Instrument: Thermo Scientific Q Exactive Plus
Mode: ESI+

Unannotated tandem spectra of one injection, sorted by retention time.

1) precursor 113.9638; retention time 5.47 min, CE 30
mz,intensity
69.7631,999
82.5568,439
95.5322,470
97.4234,564
97.6146,416
106.2739,450

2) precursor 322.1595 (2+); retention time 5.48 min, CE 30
mz,intensity
60.0450,999
68.1148,80
74.0607,47
84.0810,255
86.0966,49
103.0386,74
115.0501,86
118.0653,99
120.0807,86
129.1022,283
135.0678,68
136.0759,97
138.0913,90
146.0600,292
147.0638,42
155.0816,50
165.0548,35
168.0656,61
181.0968,262
182.0809,77
185.0922,90
233.0921,158
274.1563,73
313.1530,52
393.2142,33
411.2237,105
538.2642,36
556.2759,55

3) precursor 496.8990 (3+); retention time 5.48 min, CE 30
mz,intensity
110.1571,119
127.0495,170
155.0809,164
155.7585,103
183.1496,188
195.1160,113
211.1435,119
217.1183,999
252.0977,138
269.1238,507
274.0391,200
286.1408,331
287.1429,132
337.1879,150
354.2121,171
382.2081,459
456.7511,140
545.7360,478
585.3315,116
602.2799,169
618.5121,121
650.2269,183
772.6104,173

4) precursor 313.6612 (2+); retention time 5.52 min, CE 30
mz,intensity
72.0813,100
84.0446,236
86.0966,999
87.0998,40
89.0598,101
97.4208,58
97.4276,105
101.0597,45
102.0547,136
110.0711,154
130.0501,58
132.1019,281
156.0775,36
166.0614,40
176.0829,58
197.1291,67
221.1038,159
249.0981,299
250.0813,35
267.1087,286
272.6474,87
297.1924,40
319.9196,33
348.1651,79
366.1759,148
477.2064,45
495.2213,86
548.8922,34

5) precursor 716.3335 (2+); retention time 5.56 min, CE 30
mz,intensity
129.0116,35
129.1022,45
167.0811,31
199.1082,34
201.1234,414
212.1033,92
217.1186,819
218.1215,59
219.0801,52
229.1181,221
243.1454,32
323.1723,31
340.1975,99
342.2030,82
441.2464,47
545.7363,132
546.2392,58
602.2800,49
602.7797,33
650.2238,73
707.3279,40
716.3347,999
782.4418,68
783.4382,31
1090.4702,98
1091.4612,52
1215.5532,129
1216.5544,64

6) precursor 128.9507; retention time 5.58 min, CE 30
mz,intensity
50.4470,839
64.0776,865
69.6899,848
70.5938,926
70.9224,822
71.2166,999
122.2601,963

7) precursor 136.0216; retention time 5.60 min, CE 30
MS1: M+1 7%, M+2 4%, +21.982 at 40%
mz,intensity
56.8558,396
57.1560,486
64.8049,386
71.6619,365
78.7218,360
136.0212,999

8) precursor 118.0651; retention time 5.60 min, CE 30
mz,intensity
60.9007,914
65.9686,999
66.0362,844
68.0531,871
74.9731,758
78.9986,763
80.0813,893
102.0216,987
106.8832,788
109.0273,687
113.0235,784
113.1007,922

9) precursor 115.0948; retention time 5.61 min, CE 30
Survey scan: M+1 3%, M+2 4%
mz,intensity
68.0088,999
72.3035,146
79.1039,132
90.2124,138
97.4250,505

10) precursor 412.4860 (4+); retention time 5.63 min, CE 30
mz,intensity
119.0818,125
120.0808,999
121.0841,81
129.1021,318
176.1068,54
191.1178,403
217.1185,290
219.1130,97
403.4815,63
403.7314,58
407.9836,244
408.2339,230
408.4843,147
408.7363,69
412.4867,78
429.2448,57
470.9414,71
476.9440,800
477.2782,533
477.6122,249
477.9465,57
519.9639,68
520.2950,66
525.9669,223
526.2970,232
526.6338,72
600.3619,55
855.5076,67

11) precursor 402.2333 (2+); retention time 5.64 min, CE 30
mz,intensity
67.9461,146
72.0812,142
84.0809,40
86.0966,187
87.0442,262
87.0554,34
88.0394,37
89.0598,783
97.4271,60
103.0390,999
107.0702,32
129.1023,95
131.0703,89
133.0859,462
147.0653,149
163.0961,40
175.0969,41
177.1119,146
191.0913,92
200.1390,68
207.1225,38
228.1340,34
235.1171,68
279.1428,41
367.1964,195
385.2068,713
386.2085,43
402.2350,189

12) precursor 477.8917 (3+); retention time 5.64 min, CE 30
mz,intensity
116.0705,52
129.0115,86
129.1025,70
130.0495,56
141.1021,50
156.1018,103
171.0221,61
183.1127,49
199.1078,59
201.1234,999
202.1269,149
212.1028,127
217.1186,913
219.0791,68
229.1188,423
340.1982,85
342.2027,85
441.2450,88
537.2246,53
545.7349,204
546.2365,225
546.7343,77
602.2764,182
602.7778,133
603.2734,63
650.2241,86
772.5199,73
1000.5084,57

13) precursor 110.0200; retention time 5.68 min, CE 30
mz,intensity
68.8820,322
68.8852,999
82.0109,304
86.0252,306

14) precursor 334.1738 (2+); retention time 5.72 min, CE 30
mz,intensity
50.1990,51
57.4085,59
70.0656,999
72.0812,154
86.0965,559
88.0395,69
97.4261,59
98.0593,71
107.5036,59
110.0710,303
113.1284,66
129.1018,65
132.1020,66
187.1083,88
188.0705,348
205.0976,84
229.1546,81
268.6259,64
270.1238,64
285.1911,60
304.1037,82
311.1728,107
316.1656,79
322.1149,122
340.1246,156
439.1928,146
536.2473,100
606.6448,73

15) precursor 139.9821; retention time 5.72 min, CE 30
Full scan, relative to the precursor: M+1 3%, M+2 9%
mz,intensity
53.6234,273
70.5928,269
80.9451,331
116.9661,999
139.9822,778

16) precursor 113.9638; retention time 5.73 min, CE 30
mz,intensity
56.1883,280
68.7503,999
97.4262,572

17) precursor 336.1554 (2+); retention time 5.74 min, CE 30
mz,intensity
51.4448,56
56.0501,184
68.9889,57
70.0656,129
74.0604,999
79.2922,63
84.0445,171
84.0808,242
86.0967,215
118.0652,77
119.0488,62
120.0807,181
129.1020,252
136.0753,144
146.0598,283
181.0971,151
196.0972,138
203.0808,107
247.1075,77
274.1294,68
287.9108,64
327.1491,62
336.1546,216
425.2019,143
448.8827,69
461.6078,69
472.5310,60
570.2525,137

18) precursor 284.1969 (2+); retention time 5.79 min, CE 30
mz,intensity
57.0706,21
59.0498,66
70.0656,999
70.5945,22
71.0690,30
71.0862,22
84.0810,72
86.0964,120
89.0598,128
117.0544,303
129.1020,163
133.0859,58
159.1380,21
161.0809,31
183.1492,34
188.0679,56
220.0976,24
229.1548,303
230.1591,40
242.1865,28
261.1943,46
261.6991,20
267.1431,112
284.1968,216
305.8405,20
339.2400,32
357.2495,25
396.2043,20

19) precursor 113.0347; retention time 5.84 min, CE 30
mz,intensity
51.5789,728
57.8049,961
58.9112,999
70.5099,879
80.7188,689
95.2758,994
97.4249,791
106.4456,767

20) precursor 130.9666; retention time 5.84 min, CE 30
mz,intensity
68.5166,222
68.5199,999
97.4253,552
97.8089,260
103.3687,204
107.8151,200

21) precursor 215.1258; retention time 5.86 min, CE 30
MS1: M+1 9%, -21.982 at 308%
mz,intensity
70.0656,161
72.0812,30
215.1253,999

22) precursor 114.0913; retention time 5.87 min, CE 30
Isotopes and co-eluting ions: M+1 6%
mz,intensity
69.1593,999

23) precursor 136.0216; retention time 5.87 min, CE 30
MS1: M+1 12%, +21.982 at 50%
mz,intensity
59.9390,252
70.5896,296
93.5927,241
111.7708,289
119.8745,247
136.0217,999

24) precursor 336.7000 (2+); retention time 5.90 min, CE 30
mz,intensity
60.0449,135
70.0656,701
84.0810,332
86.0965,916
87.0998,72
88.0393,482
101.1074,83
115.0501,130
129.1020,239
130.0499,224
130.0862,153
147.1127,339
156.0767,100
157.0603,92
173.1277,231
175.0712,487
181.0972,540
196.0979,176
201.1231,101
203.0661,179
226.1553,166
244.1656,999
245.1691,106
279.1873,67
298.1389,98
327.6933,102
357.2502,299
470.3329,215

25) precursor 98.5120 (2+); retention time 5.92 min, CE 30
mz,intensity
50.6663,68
55.0548,145
56.9427,73
57.9210,62
57.9354,247
68.2077,364
70.0657,133
70.4226,63
71.0498,86
72.9375,264
79.0544,204
81.0702,999
87.0041,287
88.0044,134
90.9478,80
97.0096,104
98.5117,88
110.9908,75
113.9637,252
115.9635,98
121.9955,65
131.9747,109
149.6168,71

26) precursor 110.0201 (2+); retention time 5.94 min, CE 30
mz,intensity
57.8517,820
57.8978,830
70.3252,829
83.6047,813
84.3626,859
113.1877,999
115.5107,899
129.4269,783
132.8949,899

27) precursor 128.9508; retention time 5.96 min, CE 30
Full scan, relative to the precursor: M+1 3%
mz,intensity
52.1306,243
54.2283,198
55.4942,202
68.5250,999
84.2130,187
95.0261,212
97.4237,424

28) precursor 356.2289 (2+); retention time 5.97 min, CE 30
mz,intensity
68.2839,263
69.0703,158
70.0656,516
72.0811,333
86.0965,757
87.0553,102
88.0393,180
89.0598,132
97.4233,132
101.0597,999
133.0860,107
141.1019,182
155.1177,233
183.1123,189
200.1393,836
228.1347,231
229.1547,274
239.1497,366
256.1758,128
304.1999,87
321.1915,90
339.2027,558
339.7041,103
356.2265,160
371.2391,94
385.2563,277
484.3247,891
485.3235,163

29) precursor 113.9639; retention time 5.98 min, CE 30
mz,intensity
57.0316,724
58.8828,862
62.3616,757
66.5726,785
70.6049,999
87.7727,737

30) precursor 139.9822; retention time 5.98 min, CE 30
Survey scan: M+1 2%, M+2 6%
mz,intensity
75.6227,327
97.4248,391
101.3840,341
116.9663,999
133.9066,343
139.9816,574

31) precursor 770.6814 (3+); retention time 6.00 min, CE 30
mz,intensity
168.0657,278
186.0760,247
204.0869,999
205.0904,86
211.1443,61
366.1409,66
384.2035,108
891.9269,72
892.4290,97
899.9234,94
900.9161,41
959.3962,44
972.9510,392
973.4537,306
973.9488,168
974.4556,44
980.9513,66
981.4586,46
1053.9829,467
1054.4773,441
1054.9855,233
1055.4801,113
1271.6499,209
1272.6556,119
1273.6674,54
1339.2690,37
1417.7209,105
1418.7064,100

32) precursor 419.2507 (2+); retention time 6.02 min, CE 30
mz,intensity
67.9445,243
67.9484,56
70.0656,999
70.4152,40
86.0965,96
87.0442,44
89.0596,67
97.4246,143
133.0855,57
139.1156,41
141.1019,41
149.0230,50
187.1076,975
188.1109,72
196.7631,43
200.1386,56
233.8952,39
312.2042,40
344.7339,39
379.3250,41
391.8053,47
441.2552,45
500.3017,44
623.3969,177
624.4001,52
651.3934,395
652.3928,80
664.7736,44

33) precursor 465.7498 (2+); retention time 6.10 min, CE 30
mz,intensity
70.0656,999
74.0604,88
84.0446,63
84.0810,116
86.0965,64
88.0394,71
126.0551,147
129.0656,87
129.1020,110
130.0859,71
136.0756,134
144.0656,497
147.1129,105
171.0765,61
183.1491,95
189.0868,469
217.0823,263
226.1550,103
233.1287,304
244.1656,480
261.1226,211
357.7132,800
358.1736,65
358.2145,343
454.3015,123
456.7443,115
714.4200,295
715.4214,94

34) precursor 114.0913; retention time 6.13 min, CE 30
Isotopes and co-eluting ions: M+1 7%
mz,intensity
58.3065,999

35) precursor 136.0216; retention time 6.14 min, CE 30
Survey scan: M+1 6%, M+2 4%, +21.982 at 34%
mz,intensity
51.4300,417
61.3515,388
69.1059,340
86.2081,366
87.1775,382
136.0213,999

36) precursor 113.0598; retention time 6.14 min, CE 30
mz,intensity
53.5531,873
68.4092,999

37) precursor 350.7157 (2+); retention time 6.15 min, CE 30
mz,intensity
68.0014,86
70.0656,999
71.0689,37
74.0605,43
84.0444,96
84.0811,157
86.0966,530
87.0998,31
97.4281,35
101.0596,61
102.0550,39
120.0807,55
129.1020,284
132.1018,93
156.0767,44
197.1286,87
201.1231,71
213.6391,33
229.1544,160
262.1662,180
262.6656,33
276.1628,38
392.2287,83
410.2389,37
436.2560,53
454.2657,219
455.2686,58
551.3192,80

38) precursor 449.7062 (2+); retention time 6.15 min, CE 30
mz,intensity
67.8498,125
67.8540,102
70.0656,999
72.0812,102
87.0554,155
97.4231,100
127.0863,212
130.0651,102
132.0807,125
133.0606,320
143.0456,133
155.0815,160
159.0915,84
169.0763,70
187.0864,109
274.1190,294
284.1031,78
302.1134,421
303.1168,68
327.1291,69
344.1555,84
401.1818,88
424.1831,79
441.2087,111
458.2034,89
481.2062,76
498.2332,134
597.2974,62

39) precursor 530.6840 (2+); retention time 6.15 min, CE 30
mz,intensity
86.0966,110
87.0553,126
88.0394,94
97.4219,80
110.0713,732
130.0650,347
132.0808,214
156.0768,937
159.0918,999
160.0951,109
170.0600,150
172.0719,79
249.0984,101
267.1088,155
274.1179,70
285.1194,113
285.1558,78
420.1002,71
508.1767,136
513.1678,96
516.6880,206
517.1883,130
521.6797,139
522.1726,691
522.6725,320
523.1751,75
530.6842,963
874.2780,81

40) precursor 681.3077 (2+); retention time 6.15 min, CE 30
mz,intensity
119.0818,49
126.0371,111
142.0866,49
169.1342,51
171.0587,98
173.1283,90
187.1078,606
188.1111,49
195.0769,44
201.1233,48
203.1026,999
204.1065,60
215.1033,254
230.1141,78
298.1419,333
316.1515,182
397.2083,258
415.2187,113
474.2033,36
549.1846,71
574.2642,40
681.3057,63
717.3043,48
745.3012,190
947.3955,470
948.4005,123
1159.5123,228
1160.5164,93

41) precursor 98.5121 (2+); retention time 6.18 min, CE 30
mz,intensity
55.0549,157
57.0339,64
57.9354,124
68.0330,459
70.0656,205
70.3425,57
71.0495,103
72.9376,185
76.7394,63
79.0545,285
81.0702,999
87.0040,375
88.0041,123
88.7861,56
96.0091,73
97.0095,212
106.7190,57
113.9638,216
131.9742,181
163.2522,67

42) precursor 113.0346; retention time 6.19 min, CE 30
mz,intensity
62.4931,551
66.4181,543
70.0697,983
75.5349,517
90.6496,660
97.4256,999
98.0068,615
108.3310,606

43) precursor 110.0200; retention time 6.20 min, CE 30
mz,intensity
52.1787,834
71.9643,713
96.1581,999

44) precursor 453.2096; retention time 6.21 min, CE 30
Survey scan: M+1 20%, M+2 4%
mz,intensity
70.0654,31
87.0442,47
90.8721,23
120.0807,55
394.8980,29
440.6603,24
453.2093,999

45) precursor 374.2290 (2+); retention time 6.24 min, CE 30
mz,intensity
56.3302,23
70.0657,53
77.5970,24
84.0450,96
84.0810,34
85.0289,42
86.0966,999
102.0552,86
116.0706,36
128.1074,47
129.0657,172
129.1027,48
132.1019,726
170.1179,50
197.1284,344
215.1392,553
216.1431,30
225.1237,84
243.0894,58
243.1344,244
245.1859,27
299.7974,23
313.6984,67
314.1996,33
356.2167,109
370.8693,25
374.2290,102
450.9295,27

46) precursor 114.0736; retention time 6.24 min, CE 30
mz,intensity
53.8211,701
59.4076,706
61.1814,614
67.3634,721
70.5937,999
94.3859,677
96.5124,693

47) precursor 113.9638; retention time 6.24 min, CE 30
mz,intensity
62.7898,591
69.4467,560
70.6060,740
79.0810,677
97.4250,999
102.3698,669

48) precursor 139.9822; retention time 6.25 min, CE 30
mz,intensity
52.0626,342
55.8238,345
60.5076,445
66.7899,347
69.1540,338
116.9659,999
139.9819,533

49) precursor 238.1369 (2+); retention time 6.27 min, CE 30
mz,intensity
60.0561,18
67.7778,82
70.0656,117
73.0639,16
86.0714,19
89.0597,50
97.4211,22
97.4278,30
112.0868,46
114.1028,28
120.0803,17
123.5895,26
124.0757,150
126.0912,32
130.5969,35
133.0858,23
144.5945,60
148.0758,23
153.5999,999
154.1023,245
154.6064,27
166.0861,43
175.5950,100
176.0980,30
179.0934,17
180.1020,55
195.1128,40
216.1420,34

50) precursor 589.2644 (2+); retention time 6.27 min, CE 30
mz,intensity
101.0708,46
119.0813,94
126.0372,144
127.0863,71
142.0865,103
169.0970,46
171.0590,177
173.1288,182
187.1076,999
188.1111,60
195.0763,45
201.1229,81
215.1030,367
215.1387,283
230.1133,139
298.1402,448
299.1422,42
316.1522,236
320.0724,55
349.1165,63
397.2077,271
415.2206,123
437.1512,42
549.1791,106
589.2656,62
763.3107,616
764.3107,212
963.4252,97

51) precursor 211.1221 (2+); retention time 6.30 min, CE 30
mz,intensity
57.0705,51
58.9956,385
60.0814,76
67.0545,41
67.7686,353
69.0704,182
70.0657,46
85.0286,953
86.0319,41
86.0966,94
86.9900,432
97.4243,172
105.0004,241
109.1009,43
111.1166,72
139.1120,55
144.1019,52
149.6049,46
162.1124,198
188.1196,90
199.0967,155
229.9514,46
241.1446,87
244.1543,91
258.1698,999
259.1730,141
300.2167,305
301.2194,56
